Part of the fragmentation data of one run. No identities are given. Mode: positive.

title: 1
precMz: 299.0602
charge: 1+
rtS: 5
Mz: [57.0399, 57.0697, 83.0851, 85.1004, 97.1004, 117.0903, 125.0948, 211.1105, 211.1484, 253.1931]
height: [51, 100, 87, 80, 94, 94, 72, 54, 81, 83]

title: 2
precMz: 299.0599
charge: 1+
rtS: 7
Mz: [57.0698, 69.0696, 83.0850, 85.1009, 103.0751, 117.0907, 253.1212, 253.1567, 253.1946, 281.1533]
height: [66, 66, 85, 78, 94, 68, 92, 74, 76, 100]

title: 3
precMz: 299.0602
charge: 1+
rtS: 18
Mz: [69.0699, 81.0700, 83.0854, 103.0755, 117.0909, 139.1117, 227.1074, 253.1226, 253.1591, 253.1965]
height: [81, 60, 81, 100, 63, 59, 54, 77, 84, 70]

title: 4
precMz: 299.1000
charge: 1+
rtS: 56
Mz: [122.0710, 123.0741, 124.0782, 150.0379, 150.0659, 188.1180, 205.1446, 233.1394, 271.1016, 299.0976]
height: [74, 6, 2, 2, 2, 3, 3, 2, 12, 100]

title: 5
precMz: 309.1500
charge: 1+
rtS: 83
Mz: [122.0708, 123.0789, 165.1127, 263.1046, 273.0860, 279.1443, 281.1047, 291.0994, 291.1309, 309.1536]
height: [16, 2, 1, 1, 1, 29, 1, 3, 4, 100]

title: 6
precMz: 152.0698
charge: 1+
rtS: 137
Mz: [134.0962, 152.0706]
height: [25, 100]

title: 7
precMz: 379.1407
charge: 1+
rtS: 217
Mz: [122.0709, 123.0788, 230.0834, 240.0681, 265.1110, 333.1397, 334.1199, 351.1489, 361.1360, 379.1426]
height: [37, 4, 2, 3, 6, 2, 2, 4, 7, 100]

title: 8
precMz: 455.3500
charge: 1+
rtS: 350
Mz: [209.1644, 210.1673, 229.1620, 322.2477, 323.2503, 324.2541, 342.2640, 435.3316, 437.3377, 455.3481]
height: [3, 3, 2, 3, 8, 14, 4, 2, 59, 100]

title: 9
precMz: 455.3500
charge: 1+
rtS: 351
Mz: [209.1646, 210.1679, 211.1704, 322.2462, 323.2507, 324.2542, 342.2646, 435.3320, 437.3379, 455.3483]
height: [3, 3, 2, 3, 8, 13, 4, 3, 61, 100]

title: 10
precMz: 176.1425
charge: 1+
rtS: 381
Mz: [120.0805, 176.1430]
height: [78, 100]

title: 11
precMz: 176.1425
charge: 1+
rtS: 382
Mz: [120.0805, 176.1431]
height: [81, 100]

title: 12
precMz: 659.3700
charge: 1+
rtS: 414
Mz: [311.2839, 428.8616, 659.3698]
height: [1, 1, 100]

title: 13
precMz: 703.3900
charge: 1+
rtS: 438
Mz: [331.8798, 426.2196, 438.7269, 511.0044, 617.6270, 684.4042, 703.3961]
height: [1, 1, 1, 1, 1, 1, 100]

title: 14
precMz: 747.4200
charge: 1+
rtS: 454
Mz: [109.0835, 185.1071, 186.1783, 370.7755, 393.7529, 423.7276, 645.1977, 690.4966, 740.1528, 747.4227]
height: [1, 1, 1, 1, 1, 1, 1, 1, 1, 100]

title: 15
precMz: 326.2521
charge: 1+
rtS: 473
Mz: [189.0310, 263.1269, 266.1403, 280.1567, 291.1226, 291.1585, 294.1327, 298.0714, 308.1517, 309.1319]
height: [42, 76, 36, 45, 100, 50, 59, 34, 82, 90]

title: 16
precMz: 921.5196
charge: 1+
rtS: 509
Mz: [921.5211]
height: [100]

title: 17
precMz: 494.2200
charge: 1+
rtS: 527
Mz: [142.0859, 352.2030, 354.2005, 370.2133, 372.2107, 440.1919, 458.2029, 475.2197, 476.2135, 494.2238]
height: [17, 8, 9, 25, 23, 5, 29, 6, 100, 29]

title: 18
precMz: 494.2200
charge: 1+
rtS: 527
Mz: [142.0859, 352.2030, 354.2004, 370.2135, 372.2107, 422.2257, 440.1927, 458.2027, 476.2135, 494.2236]
height: [18, 7, 7, 23, 25, 3, 5, 29, 100, 30]

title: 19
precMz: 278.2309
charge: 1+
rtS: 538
Mz: [79.0260, 218.1181, 232.1338, 246.1130, 250.0742, 250.1428, 259.2117, 260.0913, 260.1262, 260.1659]
height: [24, 46, 62, 41, 25, 60, 24, 52, 100, 66]

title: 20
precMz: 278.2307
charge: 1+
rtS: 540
Mz: [218.1188, 232.1348, 246.1132, 260.1313]
height: [54, 64, 79, 100]

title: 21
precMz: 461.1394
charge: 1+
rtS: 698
Mz: [102.0658, 149.0231, 227.0521, 235.0959, 257.0777, 363.0684, 388.2372, 389.2498, 443.2484, 461.1375]
height: [1, 2, 4, 7, 18, 1, 2, 6, 1, 100]

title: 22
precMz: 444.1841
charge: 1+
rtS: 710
Mz: [149.0230, 150.0264, 189.0541, 190.0577, 193.0491, 207.0646, 323.1475, 341.0649, 342.0681, 386.0936]
height: [100, 20, 22, 11, 19, 36, 16, 31, 22, 17]

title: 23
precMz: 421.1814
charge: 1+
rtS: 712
Mz: [139.0739, 149.0230, 189.0541, 207.0647, 247.0957, 255.1559, 277.0676, 305.0643, 305.1002, 421.1856]
height: [1, 4, 2, 5, 1, 1, 1, 8, 22, 100]

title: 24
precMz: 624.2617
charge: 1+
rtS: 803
Mz: [149.0229, 193.0493, 233.0799, 255.0854, 295.1165, 385.0910, 436.1632, 439.9020, 465.2100, 491.5584]
height: [10, 22, 12, 8, 100, 10, 10, 7, 7, 7]

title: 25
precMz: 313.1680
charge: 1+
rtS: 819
Mz: [189.0779, 313.1688]
height: [1, 100]

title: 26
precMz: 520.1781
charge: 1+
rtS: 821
Mz: [149.0229, 193.0488, 207.0646, 293.1012, 306.1010, 341.0645, 385.0910, 403.1004, 404.1745, 520.1840]
height: [72, 75, 12, 79, 10, 32, 100, 30, 24, 89]

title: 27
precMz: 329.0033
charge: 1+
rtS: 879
Mz: [98.9837, 116.9944, 140.0105, 174.9917, 176.9886, 268.2624, 269.1532, 311.1635, 311.2019]
height: [100, 13, 3, 18, 9, 3, 2, 4, 2]

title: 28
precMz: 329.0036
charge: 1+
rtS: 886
Mz: [98.9837, 116.9944, 140.0103, 174.9917, 176.9887, 268.2629, 311.1635]
height: [100, 12, 3, 17, 11, 3, 3]

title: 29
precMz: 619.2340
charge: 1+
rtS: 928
Mz: [149.0229, 255.0834, 269.0642, 293.1374, 309.0965, 405.1505, 431.1296, 503.1502, 547.2130, 619.2323]
height: [9, 31, 9, 17, 8, 9, 13, 23, 94, 100]

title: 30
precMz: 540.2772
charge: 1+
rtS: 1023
Mz: [104.1066, 125.0012, 179.1428, 180.9055, 184.0728, 191.1079, 320.7758, 368.9183, 427.7514, 470.2322]
height: [36, 4, 4, 4, 100, 4, 4, 5, 4, 6]

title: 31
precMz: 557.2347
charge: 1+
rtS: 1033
Mz: [149.0229, 184.0728, 189.0542, 207.0646, 217.0854, 247.0962, 355.0807, 383.1111, 401.1228, 441.1537]
height: [100, 63, 46, 42, 24, 16, 15, 22, 23, 19]

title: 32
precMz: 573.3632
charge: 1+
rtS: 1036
Mz: [126.0309, 161.0953, 178.1220, 206.1166, 278.2472, 295.1689, 400.3193, 412.3196, 430.3301, 448.3407]
height: [5, 4, 9, 6, 9, 4, 4, 67, 100, 70]

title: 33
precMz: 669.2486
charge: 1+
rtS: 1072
Mz: [149.0226, 341.0547, 368.3119, 407.0280, 475.0899, 481.1477, 539.1932, 553.1646, 557.1308, 597.2332]
height: [11, 8, 7, 16, 7, 15, 20, 14, 10, 100]

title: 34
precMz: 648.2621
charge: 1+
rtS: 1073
Mz: [149.0230, 217.0855, 235.0959, 249.0751, 335.1478, 365.1587, 383.1116, 401.1222, 441.1544, 541.2056]
height: [65, 22, 37, 12, 45, 17, 81, 100, 31, 43]

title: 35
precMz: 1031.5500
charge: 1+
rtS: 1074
Mz: [217.8039, 316.8760, 438.4225, 522.9988, 729.8710, 789.4412, 827.3727, 936.5710, 1013.5395, 1031.5532]
height: [5, 4, 5, 4, 4, 13, 4, 4, 49, 100]

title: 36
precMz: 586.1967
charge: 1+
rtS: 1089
Mz: [59.0487, 149.0227, 150.0259, 202.9111, 207.0642, 217.0852, 253.1060, 275.1266, 293.1371, 294.1402]
height: [7, 22, 6, 100, 10, 9, 7, 7, 8, 6]

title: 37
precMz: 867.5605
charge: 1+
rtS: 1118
Mz: [102.1422, 134.9118, 348.8134, 443.2638, 465.2241, 641.6188, 717.7834, 795.5410, 796.5465, 867.5629]
height: [1, 1, 1, 3, 1, 2, 2, 17, 3, 100]

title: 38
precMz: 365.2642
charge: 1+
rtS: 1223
Mz: [95.0855, 121.1011, 123.1170, 133.1019, 155.0107, 207.0653, 305.2459, 347.1992, 347.2369, 359.9998]
height: [90, 82, 54, 72, 100, 85, 70, 91, 78, 60]

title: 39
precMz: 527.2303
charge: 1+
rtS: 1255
Mz: [176.9743, 200.9319, 219.1737, 220.1774, 274.9508, 279.0782, 285.0257, 359.0444]
height: [2, 100, 6, 3, 24, 3, 10, 8]

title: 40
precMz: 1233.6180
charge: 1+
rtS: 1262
Mz: [319.1512, 409.1461, 427.1582, 525.2284, 543.2372, 597.2870, 615.2965, 731.3783, 1001.4630, 1117.5374]
height: [50, 36, 34, 67, 59, 60, 100, 37, 34, 66]

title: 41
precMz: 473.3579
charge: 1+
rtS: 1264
Mz: [81.0696, 109.1009, 121.1006, 123.1163, 133.1007, 151.1114, 252.2312, 253.2346, 262.2522, 473.3621]
height: [2, 2, 1, 2, 2, 1, 2, 2, 2, 100]

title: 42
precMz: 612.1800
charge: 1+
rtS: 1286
Mz: [91.0569, 167.0550, 239.0943, 241.0912, 299.0608, 301.0586, 355.0690, 356.0697, 357.0670, 375.0776]
height: [43, 36, 54, 23, 36, 33, 59, 36, 100, 25]

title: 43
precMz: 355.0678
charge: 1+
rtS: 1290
Mz: [73.0463, 91.0569, 109.0676, 114.0729, 268.9776, 285.0089, 286.9880, 303.0193, 304.9983, 355.0690]
height: [5, 100, 5, 15, 31, 63, 25, 44, 5, 71]

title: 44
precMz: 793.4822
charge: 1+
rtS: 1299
Mz: [85.0286, 91.0392, 135.1172, 149.0227, 193.0489, 194.0521, 307.2251, 491.2596, 543.2905, 793.4824]
height: [5, 6, 4, 17, 52, 11, 9, 100, 38, 40]

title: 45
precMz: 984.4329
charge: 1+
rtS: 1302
Mz: [105.0996, 149.0227, 191.1579, 193.0492, 237.0754, 274.1562, 539.9354, 697.5685, 708.3851, 793.4838]
height: [5, 21, 5, 100, 17, 5, 5, 5, 7, 5]

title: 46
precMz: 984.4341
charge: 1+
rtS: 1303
Mz: [149.0229, 193.0490, 237.0751, 305.1741]
height: [21, 100, 17, 5]

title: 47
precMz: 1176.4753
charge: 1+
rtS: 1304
Mz: [149.0229, 193.0491, 237.0752, 305.1743]
height: [20, 100, 29, 5]

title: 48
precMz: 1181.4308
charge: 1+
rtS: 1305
Mz: [149.0233, 193.0492, 237.0755, 305.1745, 508.1046]
height: [12, 100, 22, 5, 2]

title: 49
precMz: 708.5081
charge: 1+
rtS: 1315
Mz: [329.0825, 439.2008, 454.2211, 455.2250, 495.2639, 551.3264, 607.3884, 663.4498]
height: [2, 9, 3, 3, 100, 93, 31, 4]

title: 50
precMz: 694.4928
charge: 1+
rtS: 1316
Mz: [439.2022, 495.2648, 551.3271, 607.3896, 663.4535]
height: [9, 98, 100, 33, 4]

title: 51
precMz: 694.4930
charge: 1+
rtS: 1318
Mz: [439.2026, 495.2652, 551.3276, 607.3898, 663.4509]
height: [9, 99, 100, 35, 4]

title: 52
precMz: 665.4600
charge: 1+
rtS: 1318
Mz: [439.2021, 440.2049, 441.2076, 495.2639, 496.2678, 497.2708, 551.3292, 552.3312, 553.3333, 609.3950]
height: [6, 17, 18, 13, 67, 100, 3, 20, 44, 7]

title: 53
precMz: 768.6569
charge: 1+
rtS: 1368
Mz: [83.0857, 97.1013, 111.1173, 126.0545, 358.3131, 376.3196, 768.6581]
height: [3, 3, 3, 15, 2, 100, 69]

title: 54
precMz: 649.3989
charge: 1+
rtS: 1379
Mz: [307.1077, 331.1101, 363.1711, 387.1707, 419.2354, 425.1508, 481.2120, 495.2648, 537.2745, 593.3383]
height: [10, 9, 40, 72, 6, 8, 43, 17, 100, 23]

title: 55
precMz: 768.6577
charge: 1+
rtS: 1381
Mz: [83.0854, 97.1004, 111.1171, 124.0390, 126.0544, 348.3275, 358.3122, 376.3195, 377.3257, 768.6578]
height: [2, 5, 3, 2, 19, 3, 3, 100, 3, 77]

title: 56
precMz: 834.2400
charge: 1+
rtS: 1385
Mz: [91.0569, 167.0549, 239.0944, 299.0606, 301.0579, 355.0683, 356.0704, 357.0668, 359.0263, 361.0251]
height: [36, 65, 87, 100, 40, 70, 42, 60, 38, 38]

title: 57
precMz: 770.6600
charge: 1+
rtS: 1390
Mz: [126.0550, 175.2092, 376.3199, 377.3232, 378.3256, 380.8910, 698.3790, 737.7891, 761.8535, 770.6636]
height: [10, 7, 36, 70, 32, 6, 8, 6, 6, 100]

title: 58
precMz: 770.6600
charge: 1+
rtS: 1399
Mz: [126.0542, 127.0582, 229.2836, 350.0179, 376.3192, 377.3232, 378.3257, 387.8857, 482.3721, 770.6638]
height: [18, 7, 5, 6, 45, 68, 34, 6, 5, 100]

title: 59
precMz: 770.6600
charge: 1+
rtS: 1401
Mz: [111.1158, 126.0543, 211.2408, 376.3200, 377.3232, 378.3243, 617.1537, 639.0522, 644.1604, 770.6655]
height: [6, 19, 6, 34, 71, 34, 6, 5, 5, 100]

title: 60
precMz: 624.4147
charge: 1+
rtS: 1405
Mz: [71.0852, 85.1007, 327.0771, 404.9949, 453.2179, 534.0241, 555.5969, 562.2061, 579.3583, 616.7646]
height: [4, 5, 53, 2, 100, 3, 2, 4, 64, 3]

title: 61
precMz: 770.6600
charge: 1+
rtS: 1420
Mz: [126.0544, 157.1730, 183.9418, 252.0993, 376.3203, 377.3237, 378.3263, 534.0035, 539.1203, 770.6658]
height: [19, 3, 3, 3, 34, 58, 31, 3, 3, 100]

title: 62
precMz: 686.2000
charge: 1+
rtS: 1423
Mz: [91.0569, 167.0550, 225.0424, 239.0943, 299.0609, 355.0690, 357.0672, 359.0274, 360.0278, 361.0253]
height: [45, 36, 26, 51, 22, 26, 28, 88, 51, 100]

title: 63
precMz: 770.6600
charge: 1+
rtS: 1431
Mz: [126.0544, 127.0583, 261.8845, 354.9870, 376.3199, 377.3236, 378.3271, 421.3649, 685.2825, 770.6657]
height: [19, 5, 4, 4, 40, 81, 39, 4, 4, 100]

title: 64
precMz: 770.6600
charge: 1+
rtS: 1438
Mz: [99.1207, 119.0714, 126.0547, 127.0584, 311.7626, 376.3186, 377.3227, 378.3256, 417.4997, 770.6646]
height: [3, 4, 17, 5, 3, 38, 73, 36, 4, 100]

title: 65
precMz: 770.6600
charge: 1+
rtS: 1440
Mz: [126.0546, 127.0580, 238.1209, 252.9229, 376.3195, 377.3228, 378.3263, 389.7972, 495.7366, 770.6651]
height: [19, 6, 4, 4, 38, 69, 41, 4, 3, 100]

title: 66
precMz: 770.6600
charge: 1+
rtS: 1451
Mz: [83.0846, 126.0544, 127.0582, 370.0897, 376.3199, 377.3231, 378.3266, 581.1426, 750.7111, 770.6649]
height: [4, 18, 11, 4, 50, 79, 44, 4, 4, 100]

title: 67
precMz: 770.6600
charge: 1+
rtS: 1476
Mz: [126.0540, 203.8537, 366.0687, 376.3200, 377.3230, 378.3271, 584.8069, 733.9396, 768.0825, 770.6671]
height: [15, 5, 5, 42, 71, 38, 5, 5, 7, 100]

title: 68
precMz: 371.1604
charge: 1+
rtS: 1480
Mz: [255.0832, 259.0574, 371.1617]
height: [3, 1, 100]

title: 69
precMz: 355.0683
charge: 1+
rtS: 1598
Mz: [73.0464, 91.0569, 109.0674, 114.0729, 268.9774, 285.0089, 286.9876, 303.0192, 304.9996, 355.0690]
height: [6, 100, 5, 12, 33, 68, 29, 47, 4, 72]

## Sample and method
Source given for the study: environmental samples
Acquired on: LTQ Orbitrap Elite
Study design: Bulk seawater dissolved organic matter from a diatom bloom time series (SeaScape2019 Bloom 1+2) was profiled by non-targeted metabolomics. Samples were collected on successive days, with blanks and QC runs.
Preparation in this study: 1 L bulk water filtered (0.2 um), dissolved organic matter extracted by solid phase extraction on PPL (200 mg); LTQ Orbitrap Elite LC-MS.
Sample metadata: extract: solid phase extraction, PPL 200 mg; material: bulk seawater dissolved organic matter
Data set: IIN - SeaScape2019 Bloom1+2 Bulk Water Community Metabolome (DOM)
